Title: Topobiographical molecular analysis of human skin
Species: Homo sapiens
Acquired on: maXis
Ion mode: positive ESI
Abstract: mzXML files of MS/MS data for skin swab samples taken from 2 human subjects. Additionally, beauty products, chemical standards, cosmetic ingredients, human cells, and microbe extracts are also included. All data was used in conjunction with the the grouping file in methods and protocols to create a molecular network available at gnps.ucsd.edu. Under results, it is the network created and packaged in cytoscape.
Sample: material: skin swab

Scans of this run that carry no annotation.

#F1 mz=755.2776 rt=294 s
125.059 518
155.078 661
195.113 553
253.152 1000
254.161 589
337.105 714
365.133 964
510.049 518
601.598 518
614.289 571
634.734 518
647.596 536
650.671 625
696.286 553

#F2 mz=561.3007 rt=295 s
213.112 165
227.125 434
245.135 228
355.210 364
369.224 250
373.219 1000
383.200 195
387.234 798
397.219 169
401.215 728
415.228 305
525.301 640
543.317 761
544.316 162

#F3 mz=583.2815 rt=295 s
120.055 600
139.069 675
157.100 650
228.126 575
268.159 600
277.184 600
365.137 625
382.045 575
392.235 575
447.168 600
552.284 575
555.301 600
569.291 900
581.328 1000

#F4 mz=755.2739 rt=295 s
95.048 403
115.047 403
129.073 387
137.088 387
147.078 419
163.071 709
181.113 419
184.073 452
209.114 839
269.150 419
324.085 419
337.103 1000
365.134 709
366.140 564

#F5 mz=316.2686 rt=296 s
95.084 64
105.033 352
106.034 66
125.090 56
149.058 1000
150.062 133
151.065 55
171.099 163
177.089 88
189.107 118
263.234 56
280.262 138
297.159 60
298.270 181

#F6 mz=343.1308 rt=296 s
105.031 302
106.034 43
161.084 34
163.073 1000
164.076 153
171.099 43
197.015 33
202.104 34
228.048 39
240.232 43
267.117 51
323.159 37
327.070 33
337.091 36

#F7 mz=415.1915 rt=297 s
119.084 1000
120.087 108
121.087 91
135.078 75
149.006 58
185.114 52
193.122 56
255.192 50
270.099 54
341.192 82
347.111 73
348.175 52
401.215 73
413.266 52

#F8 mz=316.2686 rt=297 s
105.031 221
106.034 88
149.058 1000
150.064 154
175.017 62
177.089 198
183.134 65
195.077 60
233.223 58
245.227 101
279.236 65
280.266 88
298.271 67
300.700 62

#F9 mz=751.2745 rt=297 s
145.095 75
157.105 75
209.092 78
287.159 75
313.172 75
337.104 87
391.200 72
415.263 78
437.188 1000
438.190 376
439.199 78
455.165 102
542.353 78
613.283 166

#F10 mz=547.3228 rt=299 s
125.091 201
217.138 441
227.129 157
245.138 161
337.100 382
359.243 315
369.229 272
371.235 146
387.234 1000
388.235 264
389.244 193
511.315 224
529.336 732
545.327 154

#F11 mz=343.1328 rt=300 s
105.032 453
106.035 125
135.082 39
162.174 43
163.073 1000
164.077 130
179.080 39
203.125 39
205.051 45
225.106 41
231.096 39
240.224 43
313.081 41
314.137 45

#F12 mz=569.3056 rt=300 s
107.083 607
200.040 377
204.019 377
245.068 688
247.148 459
315.121 426
317.253 459
365.138 492
377.230 492
405.212 541
409.204 524
543.168 393
553.292 541
567.361 1000

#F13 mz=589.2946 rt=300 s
125.094 117
213.108 280
227.126 614
228.128 140
383.204 313
397.218 252
401.215 1000
402.218 147
415.232 515
416.231 176
553.297 414
554.304 201
571.309 542
572.309 203

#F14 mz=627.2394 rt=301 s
115.075 387
121.063 387
125.090 435
187.020 435
213.113 548
227.057 629
232.049 597
263.080 1000
289.167 452
301.090 693
347.734 403
512.207 403
595.340 468
625.345 484

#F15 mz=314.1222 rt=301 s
105.032 187
105.917 46
119.083 50
149.058 1000
150.061 103
151.081 48
177.092 55
183.104 45
184.128 45
233.107 63
242.145 45
245.067 84
249.059 46
297.156 48

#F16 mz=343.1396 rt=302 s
105.031 384
106.036 69
106.081 51
111.048 48
115.056 44
159.140 39
163.073 1000
164.077 185
165.081 39
249.084 39
291.199 41
309.200 67
324.669 51
327.084 41

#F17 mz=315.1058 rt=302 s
105.031 412
113.056 84
137.128 73
149.058 1000
150.061 165
155.105 70
177.090 216
202.107 73
218.074 73
246.130 78
279.201 73
279.230 73
297.193 73
313.156 101

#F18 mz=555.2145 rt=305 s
105.069 1000
112.081 533
117.067 734
132.087 600
145.097 511
171.099 578
190.166 578
209.171 533
235.128 845
244.173 556
337.111 578
353.219 533
408.690 511
537.329 667

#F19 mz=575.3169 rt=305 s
227.125 589
245.136 384
261.107 256
337.103 243
365.134 183
369.226 435
387.236 1000
397.220 213
415.229 714
416.236 127
539.322 505
540.325 185
557.330 763
558.332 326

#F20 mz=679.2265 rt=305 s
125.093 44
164.088 32
245.077 34
309.216 32
337.101 467
338.104 71
339.115 49
365.133 1000
366.136 228
367.134 63
499.561 31
619.291 37
676.410 35
677.318 37

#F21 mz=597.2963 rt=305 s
123.042 157
125.093 164
151.076 151
179.001 157
227.130 245
355.177 151
362.237 164
365.124 245
380.740 164
385.125 151
484.164 157
507.301 157
594.330 233
595.349 1000

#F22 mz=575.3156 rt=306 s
125.094 156
227.126 530
228.129 192
245.135 208
261.108 255
337.101 360
369.224 458
387.235 1000
388.238 325
415.231 668
416.231 157
539.318 385
557.330 627
558.331 191

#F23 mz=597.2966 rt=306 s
95.063 312
195.141 260
221.141 260
227.121 584
228.126 354
260.062 260
271.149 271
281.093 281
357.177 250
365.134 354
525.261 271
580.343 260
583.361 323
595.342 1000

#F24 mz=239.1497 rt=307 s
105.031 766
105.070 161
106.035 323
117.089 331
124.081 185
139.074 169
154.077 202
163.071 1000
163.142 202
164.079 210
165.078 202
215.081 161
237.145 177
237.189 169

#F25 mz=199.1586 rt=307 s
111.116 396
153.951 396
158.961 1000
159.120 415
159.948 434
161.100 509
176.092 415
176.972 264
186.996 359
193.039 415
197.154 340

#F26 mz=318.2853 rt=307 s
97.102 84
143.031 87
145.091 84
149.060 87
155.103 84
177.090 124
178.092 94
178.996 94
264.053 87
272.293 107
282.276 197
300.289 338
301.286 207
316.318 1000

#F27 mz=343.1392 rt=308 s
105.031 597
106.033 47
163.073 1000
164.078 141
173.126 46
191.170 36
195.146 58
209.065 41
210.118 41
224.129 42
227.127 37
288.116 39
297.207 39
340.267 44

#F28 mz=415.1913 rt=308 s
91.051 89
105.031 116
107.084 102
119.084 1000
120.087 199
121.087 89
129.055 83
133.060 67
135.080 250
145.099 67
243.204 65
268.269 70
293.126 65
413.275 99

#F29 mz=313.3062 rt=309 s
105.032 352
129.125 65
142.094 63
149.057 1000
161.094 60
163.076 60
173.039 71
252.111 65
268.261 114
279.224 93
281.170 65
283.140 63
293.207 74
295.151 76

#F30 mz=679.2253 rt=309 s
305.136 42
337.103 696
338.105 168
365.134 1000
366.135 373
397.279 51
434.184 47
437.192 124
438.195 77
439.195 44
456.940 49
592.180 46
676.427 52
677.336 60

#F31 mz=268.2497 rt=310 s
92.057 364
110.974 364
125.095 560
131.082 606
135.077 1000
156.970 394
160.045 424
169.050 666
170.053 379
178.056 818
184.098 379
227.081 394
236.087 682
245.096 394

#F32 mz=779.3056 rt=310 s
135.076 25
268.260 24
303.119 25
363.168 24
365.130 56
367.150 24
381.147 25
415.207 42
416.214 29
437.191 1000
438.194 220
439.195 107
734.640 20

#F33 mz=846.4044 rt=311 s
106.079 76
119.085 340
135.079 172
156.087 78
281.134 92
311.170 84
336.204 81
415.207 518
416.214 146
432.235 148
437.192 1000
438.185 119
808.022 81
843.369 100

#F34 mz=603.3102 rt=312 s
125.094 266
171.096 80
227.126 647
228.127 126
261.106 96
365.133 262
397.218 579
398.221 183
415.230 1000
416.234 434
567.312 443
568.318 123
585.326 488
586.330 123

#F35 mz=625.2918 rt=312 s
211.092 100
261.102 72
311.235 79
337.101 1000
337.231 182
338.107 277
338.246 100
339.109 82
365.130 95
417.239 90
569.314 105
587.326 72
591.420 74
623.357 82

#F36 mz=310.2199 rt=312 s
116.062 310
125.094 620
135.112 310
137.090 380
138.011 352
138.103 324
143.110 310
163.074 366
197.132 338
207.133 324
218.109 324
229.163 338
291.191 1000
295.192 606

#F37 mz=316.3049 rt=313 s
105.032 240
106.083 39
111.077 34
119.085 30
149.058 1000
150.061 98
177.088 142
178.091 42
224.251 33
230.109 30
268.256 48
277.183 34
279.224 45
314.169 41

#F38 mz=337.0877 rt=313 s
162.020 118
195.002 128
207.873 128
221.215 118
227.142 128
229.133 123
229.184 108
254.012 128
259.079 113
291.158 123
306.823 133
319.186 113
330.147 133
335.217 1000

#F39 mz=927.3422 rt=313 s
95.083 165
105.067 198
209.127 156
247.148 169
434.949 132
454.938 132
507.230 132
627.284 156
678.972 185
790.982 177
922.020 136
923.016 1000
923.497 144
924.010 428

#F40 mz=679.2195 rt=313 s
116.037 34
165.132 36
267.157 36
337.103 607
337.225 47
338.106 182
339.110 54
365.134 1000
366.137 256
367.129 43
367.152 67
453.240 38
503.234 38
641.398 35

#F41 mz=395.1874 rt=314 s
101.055 40
105.031 286
106.038 48
111.043 42
123.043 62
129.052 39
137.058 28
177.089 1000
178.091 186
201.109 158
273.170 141
341.206 28
377.189 121
378.195 56

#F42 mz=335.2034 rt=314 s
105.030 348
117.074 449
125.095 362
143.095 391
146.093 406
149.060 536
150.060 1000
153.084 333
163.071 333
175.112 348
243.062 348
252.130 391
293.095 362
319.218 391

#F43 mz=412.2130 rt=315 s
101.058 24
105.032 210
106.036 20
111.042 29
123.041 25
129.053 35
177.089 1000
178.093 79
195.097 28
201.110 122
273.166 102
377.195 141
378.196 31
395.205 22

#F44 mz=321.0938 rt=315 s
133.065 564
149.052 590
160.049 513
169.087 513
172.071 538
177.088 590
187.050 564
192.997 641
197.018 590
211.128 513
227.127 538
306.175 616
310.196 590
319.225 1000

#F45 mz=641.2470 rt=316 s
91.057 625
95.050 500
105.068 1000
119.082 771
143.079 812
197.123 500
199.150 521
227.123 750
240.110 500
357.252 521
559.351 500
609.111 500
638.551 604
639.390 583

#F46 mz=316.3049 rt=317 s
105.032 217
106.035 85
106.085 124
149.059 1000
150.059 73
151.056 49
177.089 156
221.154 49
231.202 49
252.099 49
255.229 255
288.153 53
295.694 53
296.284 53

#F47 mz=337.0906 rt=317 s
117.000 103
163.107 72
195.102 68
220.979 75
222.112 68
238.996 72
243.133 72
290.163 127
296.224 72
298.120 72
319.108 72
331.228 75
335.172 188
335.216 1000

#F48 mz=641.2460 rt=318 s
96.087 639
108.091 805
125.055 750
145.103 694
149.093 666
209.200 666
330.176 666
335.191 778
337.284 666
409.281 666
457.234 694
467.240 722
603.389 666
627.395 1000

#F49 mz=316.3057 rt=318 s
105.032 195
106.084 88
149.058 1000
150.061 102
177.089 91
255.229 124

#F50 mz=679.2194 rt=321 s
149.059 34
337.102 607
338.106 119
365.133 1000
365.266 23
366.136 259
367.139 59

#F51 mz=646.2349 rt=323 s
105.032 86
149.058 551
150.061 74
315.120 232
316.123 48
332.146 66
337.102 1000

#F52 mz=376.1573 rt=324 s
105.032 186
106.034 21
149.058 1000
150.061 116
337.105 35

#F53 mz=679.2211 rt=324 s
337.103 477
338.104 104
339.111 30
365.134 1000
366.137 232
367.141 42

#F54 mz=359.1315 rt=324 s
95.088 21
105.032 332
106.035 32
139.109 20
149.058 1000
150.062 159
163.073 570
164.077 78
311.075 22

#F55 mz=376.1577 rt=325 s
105.032 227
106.035 27
149.058 1000
150.060 131
161.049 22

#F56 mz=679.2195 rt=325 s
337.101 550
338.105 76
339.108 20
365.134 1000
366.135 280
398.195 20
675.376 20

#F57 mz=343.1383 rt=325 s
99.973 32
105.032 431
141.961 36
147.111 32
149.057 57
155.105 36
163.073 1000
164.077 129
193.158 32
231.214 35
240.234 32
244.213 33
247.026 33
290.226 32

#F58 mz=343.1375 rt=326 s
97.861 52
105.032 399
106.035 45
115.058 45
149.130 40
163.073 1000
164.078 164
174.985 38
182.123 38
254.215 67
302.132 38
315.093 38
340.251 48
341.255 59

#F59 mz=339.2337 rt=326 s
163.074 39
337.103 1000
337.232 33

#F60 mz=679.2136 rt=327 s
91.053 26
105.033 23
145.100 21
337.103 500
338.105 62
339.244 23
361.231 25
365.133 1000
365.844 21
366.135 269
367.143 54
657.464 27
658.480 22
671.321 21

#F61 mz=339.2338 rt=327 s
105.033 29
163.073 55
337.102 1000

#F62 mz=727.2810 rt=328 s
107.085 448
127.073 483
155.085 621
216.085 465
225.159 672
229.139 448
277.094 465
311.202 500
337.103 828
351.212 465
365.136 483
393.121 448
403.190 552
725.435 1000

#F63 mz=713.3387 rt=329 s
224.146 604
225.088 542
273.165 834
305.174 542
337.098 896
348.160 562
406.310 521
441.211 688
495.252 1000
541.307 625
603.319 688
675.389 646
695.320 583
710.388 604

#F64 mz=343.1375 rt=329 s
91.053 54
105.031 361
106.035 98
162.960 38
163.073 1000
164.076 179
173.114 36
178.010 43
205.182 38
241.150 39
275.194 43
309.187 39
322.130 43
341.191 38

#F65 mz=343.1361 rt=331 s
98.133 36
101.059 35
105.032 448
106.035 63
108.083 47
121.098 35
163.073 1000
164.076 103
180.082 35
291.192 38
315.163 36
327.183 41
332.152 41
336.660 42

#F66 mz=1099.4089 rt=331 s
130.076 313
131.085 313
143.083 506
259.142 337
417.240 1000
558.219 362
559.258 337
658.310 362
679.311 494
739.333 603
799.361 434
859.375 350
1095.499 482
1096.489 735

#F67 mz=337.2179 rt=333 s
130.934 440
137.128 400
189.057 500
194.165 540
247.202 460
267.124 480
268.094 460
282.244 420
284.973 440
293.207 480
315.142 480
321.310 700
335.181 900
335.214 1000

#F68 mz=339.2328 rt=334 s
123.080 23
133.100 24
163.075 47
196.045 20
201.085 20
246.127 25
303.257 23
324.131 21
337.047 22
337.102 1000
337.230 41
337.265 28

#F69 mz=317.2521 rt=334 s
105.032 321
106.036 78
135.112 82
149.057 1000
150.062 269
151.108 78
155.101 86
155.141 66
177.090 95
245.221 123
253.252 121
263.233 60
281.246 93
299.257 101

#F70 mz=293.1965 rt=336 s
111.077 145
119.082 278
127.109 139
131.087 156
141.089 183
151.108 1000
159.117 256
177.126 139
247.201 328
248.005 167
275.199 322
277.173 139
277.214 211
286.182 145

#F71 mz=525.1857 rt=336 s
93.069 361
128.958 393
157.078 377
203.100 459
219.129 393
265.110 377
301.079 426
365.136 1000
405.665 410
415.221 377
486.292 393
489.498 492
491.294 459
508.501 393

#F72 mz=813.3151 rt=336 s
95.082 410
115.075 459
133.095 410
143.087 623
167.085 410
195.120 410
251.179 508
278.038 442
311.196 901
453.232 410
506.114 459
596.250 410
689.863 475
733.357 1000

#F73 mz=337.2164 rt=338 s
117.022 444
193.166 466
221.150 533
244.138 422
257.238 1000
275.089 422
301.172 422
301.221 622
314.676 466
319.222 466
326.125 511
335.218 755

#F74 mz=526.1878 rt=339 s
107.083 823
125.090 618
163.074 676
165.086 1000
182.113 706
183.104 647
338.260 647
404.176 765
473.361 706
491.312 706
491.356 912
507.346 706
524.284 647
524.669 706

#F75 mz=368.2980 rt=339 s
95.086 51
106.084 95
141.958 55
171.136 55
189.164 51
243.204 55
297.201 55
307.260 202
308.266 100
309.262 53
351.251 67
365.131 182
366.138 1000
366.754 51

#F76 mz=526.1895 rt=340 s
127.113 298
157.084 584
183.115 298
203.142 298
261.107 845
262.115 321
283.180 345
305.095 1000
306.097 488
403.167 607
409.122 619
410.127 310
443.258 333
502.930 321

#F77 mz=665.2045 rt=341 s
187.113 75
267.157 87
269.097 72
319.211 108
325.195 75
337.099 789
338.106 151
351.118 1000
352.118 385
365.135 154
366.136 102
420.253 72
600.277 72
663.338 84

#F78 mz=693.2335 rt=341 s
163.079 146
207.137 78
232.167 75
233.129 78
259.085 75
293.177 75
299.227 84
329.971 100
351.119 688
352.122 125
365.131 1000
366.135 246
534.221 78
689.377 81

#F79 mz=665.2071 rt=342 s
190.111 50
336.091 50
337.102 1000
338.106 136
339.109 58
351.118 938
352.119 336
353.068 65
353.123 87
353.231 50
365.130 123
366.134 74
627.771 54
662.388 52

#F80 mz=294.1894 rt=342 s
112.033 767
123.115 1000
125.095 967
133.100 733
141.088 767
168.036 833
181.113 733
186.189 867
195.096 733
197.004 733
219.171 733
239.119 767
253.142 767
286.068 767

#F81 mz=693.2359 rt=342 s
158.098 38
284.197 41
318.114 51
329.213 40
337.102 52
351.119 531
352.124 186
365.132 1000
366.137 153
367.144 106
381.104 57
495.295 41
512.769 41
691.438 43

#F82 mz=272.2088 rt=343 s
90.054 361
95.084 234
96.086 54
97.100 62
99.079 39
108.988 42
109.100 276
110.102 63
123.116 70
165.162 77
183.173 1000
184.175 211
187.015 37
254.210 125

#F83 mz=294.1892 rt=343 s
127.111 711
133.095 684
139.070 579
151.104 895
157.165 579
183.099 658
213.167 658
223.130 737
242.151 579
245.062 579
256.238 605
277.174 1000
277.213 869
283.210 605

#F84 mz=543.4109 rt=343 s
95.084 31
177.087 31
272.220 1000
273.111 22
273.223 155
274.223 31
339.933 29
405.693 21
431.214 21
498.486 43
498.992 40
541.314 23
541.369 21

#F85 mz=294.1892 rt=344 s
111.117 500
112.036 667
123.116 500
137.055 500
140.100 500
148.087 584
194.125 646
195.133 813
253.142 542
269.087 521
275.203 1000
277.213 708
279.193 688
279.233 729

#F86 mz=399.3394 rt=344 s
250.152 25
296.293 1000
297.294 163
298.297 33
328.182 21

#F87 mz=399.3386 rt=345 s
129.091 26
148.126 21
163.075 20
259.095 20
296.293 1000
297.294 194
298.298 36
328.174 27
330.194 28

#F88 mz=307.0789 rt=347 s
105.031 161
125.096 95
153.089 252
163.073 770
164.079 151
165.090 204
179.104 153
179.142 83
201.110 87
245.187 167
263.201 232
273.179 137
291.193 1000
292.198 111

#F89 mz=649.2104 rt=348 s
147.085 37
191.110 39
213.106 39
283.149 41
323.141 37
337.102 1000
338.106 243
365.133 916
366.136 167
377.218 44
412.065 39
490.370 64
647.273 47
647.442 53

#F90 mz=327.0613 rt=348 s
140.004 500
149.093 480
152.060 480
167.151 500
179.080 480
191.143 460
215.023 960
215.142 560
228.093 860
268.280 520
285.273 1000
293.208 580
304.289 540
325.210 480

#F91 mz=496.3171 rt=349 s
104.105 766
120.046 195
124.998 506
183.128 156
184.072 1000
277.180 175
347.222 156
353.119 162
371.391 169
457.268 227
460.268 195
478.328 448
479.329 188
493.279 201
